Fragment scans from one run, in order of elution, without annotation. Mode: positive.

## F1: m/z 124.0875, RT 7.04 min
[
79.0522[5]
124.0868[100]
]

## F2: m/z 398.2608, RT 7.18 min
[
81.0666[34]
95.0831[20]
110.1045[25]
114.0908[22]
119.0824[22]
121.1038[28]
129.0549[22]
130.0760[20]
147.1191[31]
159.1178[22]
163.1494[20]
175.1464[18]
188.9391[26]
196.0777[43]
217.1858[26]
221.2314[27]
242.2002[25]
266.2788[20]
285.2544[20]
306.1578[26]
396.2881[32]
398.2597[100]
]

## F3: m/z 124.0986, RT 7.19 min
[
83.0592[100]
84.0444[64]
84.0778[96]
113.9578[72]
]

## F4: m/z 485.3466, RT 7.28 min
[
82.0750[6]
133.0854[4]
167.0851[4]
189.1613[3]
199.1820[4]
206.1122[3]
212.1156[4]
229.1983[4]
283.2614[3]
287.1713[3]
308.2072[3]
351.2970[3]
386.3775[5]
423.3182[4]
427.3007[4]
449.3734[3]
455.3238[5]
482.3308[4]
482.3555[5]
482.4007[5]
483.3254[8]
485.3450[100]
]

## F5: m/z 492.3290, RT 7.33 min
[
89.0588[8]
133.0860[8]
239.2371[6]
283.2632[100]
284.2676[25]
490.3915[11]
]

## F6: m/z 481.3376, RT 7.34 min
[
89.0585[23]
133.0858[25]
177.1118[11]
221.1353[7]
283.2630[100]
284.2659[26]
479.3340[5]
]

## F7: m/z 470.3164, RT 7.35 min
[
85.1021[5]
133.0861[8]
144.0774[5]
166.0891[4]
283.2630[100]
284.2686[22]
470.3170[12]
]

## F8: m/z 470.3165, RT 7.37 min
[
89.0570[4]
95.0868[5]
144.0756[5]
188.1033[7]
239.2365[9]
283.2639[100]
284.2673[22]
470.3217[12]
]

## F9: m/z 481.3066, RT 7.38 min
[
89.0585[5]
133.0846[4]
177.1122[5]
221.1396[2]
239.2358[4]
265.1643[2]
283.2637[37]
284.2660[8]
479.3333[3]
481.3081[100]
]

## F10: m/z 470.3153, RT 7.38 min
[
89.0587[8]
133.0843[7]
166.0894[8]
177.1133[5]
283.2639[100]
284.2664[26]
377.2105[6]
]

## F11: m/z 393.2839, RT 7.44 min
[
84.0834[9]
87.0423[7]
89.0586[18]
95.0847[13]
102.0639[7]
133.0852[45]
144.0953[8]
155.0750[8]
177.1084[22]
179.1237[7]
179.1752[6]
195.1288[7]
199.1231[10]
221.2296[9]
222.1421[7]
239.2421[13]
277.1028[9]
283.2610[100]
284.2631[28]
285.2609[8]
390.7437[12]
391.3407[7]
]

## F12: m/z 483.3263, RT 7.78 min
[
480.3650[5]
481.3511[100]
483.3278[50]
]

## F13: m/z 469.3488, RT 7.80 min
[
79.0508[6]
91.0525[6]
99.9343[11]
107.0900[5]
109.0971[10]
133.0851[5]
135.1137[12]
146.0601[7]
159.0954[18]
163.1492[10]
187.0319[6]
188.0683[27]
209.1891[5]
226.2180[5]
273.9385[7]
286.1317[8]
425.3544[7]
466.3137[12]
466.5428[10]
467.3292[17]
467.5426[21]
469.3487[100]
]

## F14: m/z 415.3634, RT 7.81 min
[
135.1182[6]
149.0948[5]
151.0759[100]
152.0795[16]
177.0869[8]
191.1063[26]
192.1152[7]
220.1385[6]
255.2080[12]
263.8972[4]
273.2201[18]
274.2207[5]
309.2754[11]
413.3373[4]
415.3652[13]
]

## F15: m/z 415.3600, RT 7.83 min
[
123.0811[7]
125.1328[5]
147.1149[5]
149.0989[6]
151.0750[100]
152.0789[14]
175.1485[5]
191.1063[21]
207.1425[4]
273.2199[12]
]

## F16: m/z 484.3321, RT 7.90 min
[
83.0848[4]
89.0591[7]
166.0905[6]
267.2646[10]
311.2947[100]
312.2986[24]
377.2155[4]
482.4005[10]
]

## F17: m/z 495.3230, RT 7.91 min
[
89.0591[15]
133.0851[16]
177.1123[7]
221.1398[3]
267.2663[3]
311.2951[65]
312.2995[14]
495.3228[100]
]

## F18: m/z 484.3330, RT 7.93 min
[
89.0592[6]
123.1191[5]
133.0867[6]
177.1114[6]
210.1164[6]
267.2712[8]
311.2954[100]
312.2952[10]
481.3541[5]
482.3971[18]
]

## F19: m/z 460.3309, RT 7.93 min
[
89.0613[9]
95.0863[11]
97.0997[6]
107.0917[6]
109.1031[13]
110.0507[4]
133.0867[9]
140.1155[6]
186.1952[6]
188.1022[18]
210.1118[5]
239.1443[8]
248.1572[5]
267.2675[9]
272.1822[5]
283.2646[8]
311.2930[100]
312.2998[25]
349.1839[4]
373.3105[5]
402.2299[7]
427.3642[4]
]

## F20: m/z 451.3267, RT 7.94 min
[
87.0447[5]
89.0597[34]
131.0717[4]
133.0847[27]
146.0942[5]
177.1123[14]
221.1387[5]
267.2653[4]
311.2944[100]
312.2980[36]
]

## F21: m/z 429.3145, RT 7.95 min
[
85.0990[6]
87.0447[16]
89.0587[18]
95.0825[5]
109.1029[5]
111.1181[7]
124.0821[5]
131.0342[5]
133.0856[46]
152.1419[4]
155.0993[7]
171.1399[6]
175.0957[5]
177.1134[29]
179.1268[5]
221.1406[6]
255.2124[5]
267.2675[7]
311.2935[100]
312.3033[20]
383.3271[4]
396.0867[5]
]

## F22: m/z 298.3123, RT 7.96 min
[
83.0836[15]
95.0453[6]
123.1152[7]
193.1603[5]
231.8780[6]
279.2467[6]
282.3255[12]
296.2970[6]
298.3107[100]
]

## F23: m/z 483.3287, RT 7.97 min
[
97.0646[11]
113.1307[10]
133.1033[7]
165.0889[12]
181.0936[7]
183.2158[7]
192.0723[8]
194.1181[7]
211.1466[7]
215.0270[10]
224.1286[12]
228.2122[9]
229.1228[7]
285.1861[7]
288.2603[13]
297.2274[11]
311.2997[8]
356.1313[9]
396.0322[7]
464.2894[8]
480.5383[7]
483.3332[100]
]

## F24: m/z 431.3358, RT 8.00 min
[
83.0838[6]
118.9983[7]
120.0798[14]
133.1031[10]
147.0573[8]
148.1227[8]
149.0619[9]
165.0945[6]
166.0903[21]
177.1254[7]
189.0911[9]
215.1302[6]
247.1980[8]
273.2153[10]
283.2640[12]
309.2870[7]
311.2939[100]
311.8749[6]
312.2975[29]
398.3125[7]
416.2370[6]
429.7682[6]
]

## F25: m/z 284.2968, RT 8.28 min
[
107.0863[6]
121.1007[8]
143.1080[7]
165.9719[8]
256.9150[5]
265.1886[7]
268.8922[7]
284.2950[100]
]

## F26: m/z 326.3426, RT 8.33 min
[
88.0760[14]
172.1428[6]
193.1906[7]
264.1339[5]
284.2964[16]
324.3340[4]
326.3456[100]
]

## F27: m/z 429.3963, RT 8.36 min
[
109.1006[100]
110.1034[6]
127.1090[20]
267.2710[6]
393.3680[24]
411.3975[4]
427.3590[6]
]

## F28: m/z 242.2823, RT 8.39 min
[
85.1014[7]
99.1174[16]
196.1066[7]
218.8693[7]
242.2840[100]
]

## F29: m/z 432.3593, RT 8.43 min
[
98.9834[56]
109.0974[5]
128.0611[5]
135.0824[5]
137.1085[4]
151.0759[16]
163.0729[6]
164.0816[28]
165.0910[7]
176.0836[5]
189.0885[11]
190.0973[5]
191.1064[100]
267.1733[6]
311.2894[4]
325.3196[5]
400.3428[4]
413.3698[4]
415.3560[9]
430.3785[11]
432.3582[92]
]

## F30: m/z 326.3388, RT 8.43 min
[
98.0957[8]
177.1155[10]
178.9908[18]
215.1398[13]
251.8871[12]
284.2967[100]
284.8091[15]
285.2939[40]
287.1944[11]
]

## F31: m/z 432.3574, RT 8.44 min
[
95.0870[5]
98.9834[44]
109.0992[4]
133.0870[4]
135.0792[10]
137.1409[6]
151.0746[18]
152.0835[9]
164.0836[32]
173.0954[6]
189.0839[4]
191.1076[100]
192.1103[18]
203.1103[5]
295.3159[6]
311.2967[5]
325.3077[4]
415.3538[10]
432.3595[94]
]

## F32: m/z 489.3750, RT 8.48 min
[
84.0890[5]
89.0611[6]
93.0691[6]
167.1334[9]
171.0164[6]
174.0111[8]
189.0927[7]
239.0397[7]
239.1467[7]
250.9920[6]
279.8039[5]
294.2871[5]
297.2347[5]
297.3107[6]
301.2931[5]
311.2489[8]
311.2931[100]
312.3012[23]
321.1250[12]
337.3060[6]
377.1961[10]
468.2107[6]
]

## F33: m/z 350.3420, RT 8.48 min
[
86.0967[4]
87.1033[9]
112.0754[6]
179.0294[5]
348.3454[6]
350.3439[100]
]

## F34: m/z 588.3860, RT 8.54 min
[
89.0585[8]
117.0903[8]
133.0849[7]
166.0917[5]
175.1313[11]
177.1088[4]
183.1730[5]
227.1999[100]
228.2060[20]
311.2939[7]
585.4359[96]
586.4375[42]
588.3865[52]
]

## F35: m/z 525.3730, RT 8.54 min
[
95.0884[4]
118.0887[3]
147.1158[3]
165.1651[3]
175.1297[3]
183.1830[3]
190.8997[3]
215.9217[3]
221.1905[4]
261.2523[3]
277.1338[3]
281.9631[3]
282.3176[4]
423.3195[3]
458.4053[4]
459.8461[3]
522.5969[12]
523.3383[3]
523.3940[3]
523.4503[6]
523.5903[13]
525.3760[100]
]

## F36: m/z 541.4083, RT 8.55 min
[
99.0787[2]
101.0910[1]
115.0777[2]
117.0916[2]
142.0259[11]
175.1340[3]
185.1364[2]
187.1350[2]
191.1765[2]
236.8039[2]
282.2814[2]
283.2586[2]
415.3127[2]
444.3991[2]
472.4099[2]
496.8349[2]
513.7492[2]
516.3364[2]
530.8339[2]
538.5347[3]
539.3912[7]
541.4076[100]
]

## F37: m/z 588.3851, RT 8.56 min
[
107.0886[3]
115.1125[5]
117.0904[26]
123.1162[4]
166.1217[3]
173.1502[9]
175.1384[8]
199.1683[4]
210.8148[3]
227.2016[44]
228.2030[9]
251.1865[4]
283.2720[6]
311.3029[4]
323.2133[4]
348.2622[3]
585.4330[7]
585.4867[6]
585.9076[13]
586.0322[4]
586.4086[15]
588.3883[100]
]

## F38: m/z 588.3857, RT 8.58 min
[
99.0838[7]
101.0946[7]
115.1102[14]
117.0901[32]
144.1004[5]
173.1491[14]
175.1301[10]
199.1702[5]
227.2000[39]
228.2007[11]
233.1762[8]
291.2185[5]
301.7184[5]
311.2947[8]
345.3516[7]
352.2481[11]
465.3439[6]
585.3988[6]
585.4625[5]
585.9063[22]
586.4130[11]
588.3837[100]
]

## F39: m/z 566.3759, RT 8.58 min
[
117.0519[5]
145.1004[3]
146.0612[3]
157.1061[3]
175.1382[4]
227.2009[36]
228.2037[9]
255.2379[5]
263.0815[4]
265.2229[3]
275.1797[3]
282.3022[3]
283.1522[3]
285.2234[4]
309.2862[6]
310.3095[8]
311.2997[5]
520.4702[3]
541.3722[4]
563.8887[9]
564.4390[3]
566.3734[100]
]

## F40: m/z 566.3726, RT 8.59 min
[
87.0429[3]
119.0882[4]
133.0879[3]
145.0988[3]
175.1452[3]
227.1998[31]
255.2340[3]
282.2769[5]
301.2017[4]
309.2767[3]
310.3134[3]
311.2955[7]
312.3015[3]
464.3226[3]
476.3569[3]
530.4335[3]
541.3652[3]
563.4177[4]
563.8976[3]
564.3979[8]
564.4401[5]
566.3719[100]
]

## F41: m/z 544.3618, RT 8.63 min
[
81.0287[5]
109.0978[3]
117.0898[4]
176.1528[4]
186.1251[4]
199.1702[5]
200.1288[4]
227.1714[3]
227.2013[22]
228.2064[6]
255.9894[6]
273.1813[4]
311.2949[7]
416.3577[4]
472.4004[5]
496.3297[4]
513.8676[3]
541.3703[4]
541.4401[6]
542.4028[11]
542.4388[8]
544.3608[100]
]

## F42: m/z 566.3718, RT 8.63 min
[
101.0704[5]
133.0850[9]
171.1357[10]
227.2026[25]
255.2363[15]
265.1968[5]
282.2645[6]
282.2933[8]
310.3072[10]
311.2919[19]
312.3073[6]
327.3434[8]
339.2577[6]
350.9766[6]
532.7101[6]
545.5027[6]
563.5333[7]
563.8806[8]
564.0102[6]
564.3983[21]
564.4498[9]
566.3726[100]
]

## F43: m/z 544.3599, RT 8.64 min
[
85.0913[2]
117.0896[2]
142.0242[2]
171.1336[2]
191.1077[5]
199.1686[3]
207.1045[2]
227.2008[13]
228.2050[3]
233.1271[3]
233.1868[2]
255.2336[2]
283.2531[2]
444.2628[2]
449.4044[2]
472.4115[2]
513.1080[2]
526.3463[2]
541.3801[2]
541.4248[3]
542.4197[2]
544.3590[100]
]

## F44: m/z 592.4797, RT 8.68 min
[
117.0899[10]
171.1388[7]
199.1694[97]
200.1736[7]
227.1997[100]
228.2042[16]
255.2314[11]
310.3062[4]
311.2975[25]
575.4557[5]
592.4806[51]
]

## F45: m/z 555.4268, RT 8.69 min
[
84.0805[3]
95.0849[3]
97.0606[3]
99.0453[4]
101.0861[3]
107.0773[4]
109.0983[3]
173.1426[3]
183.1009[3]
217.1458[3]
233.1739[4]
297.2572[5]
420.3195[4]
484.4297[8]
485.4244[3]
538.4236[3]
539.4602[5]
552.3903[5]
552.4745[4]
553.2760[7]
553.3570[4]
555.4235[100]
]

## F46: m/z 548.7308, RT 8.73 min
[
77.0563[14]
81.0350[17]
87.0415[15]
115.0674[15]
117.0903[81]
119.0956[17]
146.1093[18]
166.1306[17]
175.1343[100]
199.1700[31]
215.1413[14]
227.2079[24]
228.2086[18]
233.1718[23]
236.1539[14]
295.2683[14]
311.2954[91]
312.3134[23]
315.2086[14]
367.2553[16]
400.7683[17]
546.4102[23]
]

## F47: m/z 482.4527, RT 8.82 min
[
98.9819[8]
117.0887[8]
123.1139[7]
154.0856[8]
201.1699[8]
206.1166[9]
228.2416[8]
252.2681[16]
253.2722[13]
264.2672[100]
265.2753[17]
266.2618[7]
282.2766[17]
283.2762[12]
425.3542[7]
434.4358[7]
464.4476[66]
465.3908[7]
465.4411[11]
466.4474[10]
479.4120[11]
480.5477[13]
]

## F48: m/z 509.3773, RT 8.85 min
[
131.0619[9]
133.1031[6]
139.1451[8]
142.0260[7]
142.0658[8]
160.0748[36]
175.0207[6]
178.1153[8]
183.0968[8]
224.2377[15]
227.1948[20]
236.2429[7]
241.1932[9]
242.2500[6]
256.2700[14]
288.0255[11]
369.3034[7]
371.1504[6]
430.3879[6]
493.3553[12]
504.7669[7]
509.3797[100]
]

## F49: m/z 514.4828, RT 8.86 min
[
98.9849[9]
155.0596[7]
160.0741[57]
177.1007[10]
191.0804[12]
224.2353[26]
225.2478[7]
242.2449[37]
252.2664[10]
260.2626[10]
270.2779[14]
272.2528[15]
327.1277[9]
337.3376[7]
425.3820[7]
478.4584[11]
496.4730[100]
497.4758[14]
511.3893[20]
511.4333[8]
512.4208[17]
514.4783[93]
]

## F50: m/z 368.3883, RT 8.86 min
[
114.0529[4]
162.9120[4]
171.1126[5]
212.1314[6]
228.2324[9]
256.2731[7]
284.2953[4]
316.2878[4]
319.3452[5]
324.0583[6]
329.3596[4]
349.3186[12]
366.6646[7]
368.3848[100]
]

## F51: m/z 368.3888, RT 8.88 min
[
105.0430[6]
105.0678[8]
117.0912[6]
132.1021[6]
204.0827[5]
213.1629[6]
256.2677[10]
274.2507[5]
285.2888[5]
312.3394[8]
349.3240[6]
366.3756[4]
368.3852[100]
]

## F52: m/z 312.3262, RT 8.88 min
[
83.0877[11]
84.0805[9]
143.0346[6]
248.0515[10]
251.1932[6]
253.2105[5]
255.1284[5]
255.2357[5]
269.1323[10]
294.1678[5]
294.3175[14]
312.3226[100]
]

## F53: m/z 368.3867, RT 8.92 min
[
121.0407[5]
144.1415[5]
145.1379[6]
204.1252[6]
251.1016[4]
266.9831[4]
280.2950[5]
281.1870[6]
324.3703[4]
329.2859[5]
331.3518[10]
349.3271[4]
366.3328[9]
366.3719[6]
368.3906[100]
]

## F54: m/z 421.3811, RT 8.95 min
[
81.0703[14]
85.0383[8]
85.1012[11]
95.0848[17]
98.9878[9]
133.1011[9]
135.1109[12]
149.0225[15]
149.1260[9]
163.1481[8]
171.1025[9]
173.1355[18]
187.1429[12]
217.1981[13]
221.2283[11]
285.2643[9]
297.2671[13]
298.2633[9]
351.3069[16]
401.2936[8]
412.2887[11]
421.3849[100]
]

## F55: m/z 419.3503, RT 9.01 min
[
99.1155[8]
109.0976[6]
125.0942[5]
126.0601[7]
151.0416[8]
153.0559[87]
154.0568[16]
155.0663[5]
175.0823[5]
190.1273[6]
191.1007[5]
198.0905[7]
206.1544[5]
221.1481[5]
227.2079[9]
250.1151[7]
294.2265[6]
316.2593[8]
348.8370[10]
373.3022[7]
417.3438[14]
419.3545[100]
]

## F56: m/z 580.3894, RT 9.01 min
[
81.0281[6]
89.0614[6]
98.9855[5]
139.1499[6]
215.1645[7]
227.1982[23]
255.2272[6]
277.2172[7]
279.2277[8]
282.2735[7]
284.2936[6]
299.2491[6]
299.3028[7]
389.2492[7]
405.3679[6]
559.4777[6]
561.4868[6]
562.5073[6]
577.4046[8]
577.9082[5]
578.4140[8]
580.3894[100]
]

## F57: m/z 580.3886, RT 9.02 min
[
81.0323[5]
117.0879[4]
175.1320[4]
199.1709[3]
215.1450[4]
227.2018[12]
233.1774[5]
255.2324[13]
264.2675[3]
266.2867[4]
267.1723[6]
279.2344[3]
282.2743[4]
495.4085[3]
559.4662[4]
562.5205[3]
563.4930[4]
564.5366[3]
566.5477[5]
577.2601[3]
578.4109[5]
580.3879[100]
]

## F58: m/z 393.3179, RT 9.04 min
[
123.0778[7]
144.0803[12]
145.0625[6]
155.0872[11]
169.0997[9]
175.1301[9]
183.1215[12]
207.1012[7]
223.1477[7]
227.1479[7]
236.2035[9]
253.1600[20]
267.1758[5]
268.1802[25]
269.1934[22]
323.2570[7]
391.1487[6]
391.1905[7]
391.3611[14]
393.3191[100]
]

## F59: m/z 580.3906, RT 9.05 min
[
98.9833[6]
147.1256[5]
171.1397[5]
197.0731[6]
198.1611[4]
227.1998[5]
278.2505[5]
280.2703[4]
282.2784[24]
283.2857[8]
284.2852[7]
296.2596[5]
297.2380[6]
299.2611[11]
299.3059[10]
324.2830[5]
543.4733[4]
559.4596[5]
562.4855[5]
564.5303[13]
578.5253[11]
580.3905[100]
]

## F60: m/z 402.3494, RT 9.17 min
[
131.0870[2]
137.0613[17]
138.0661[12]
142.0884[3]
150.0665[2]
151.0727[5]
153.1653[3]
163.0754[9]
176.0820[2]
177.0911[19]
178.0932[2]
276.2130[2]
281.1964[2]
285.8025[2]
369.3428[2]
382.2693[3]
385.3647[2]
400.2846[2]
400.3674[3]
402.3504[100]
]

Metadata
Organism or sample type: Homo sapiens
MS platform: maXis impact HD
Method: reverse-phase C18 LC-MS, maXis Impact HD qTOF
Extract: 90% ethanol-water
Material: stool (fecal swab)
Study: American Gut Phase 1 - Metabolomics
Keywords: human, stool, fecal, metabolome
Repository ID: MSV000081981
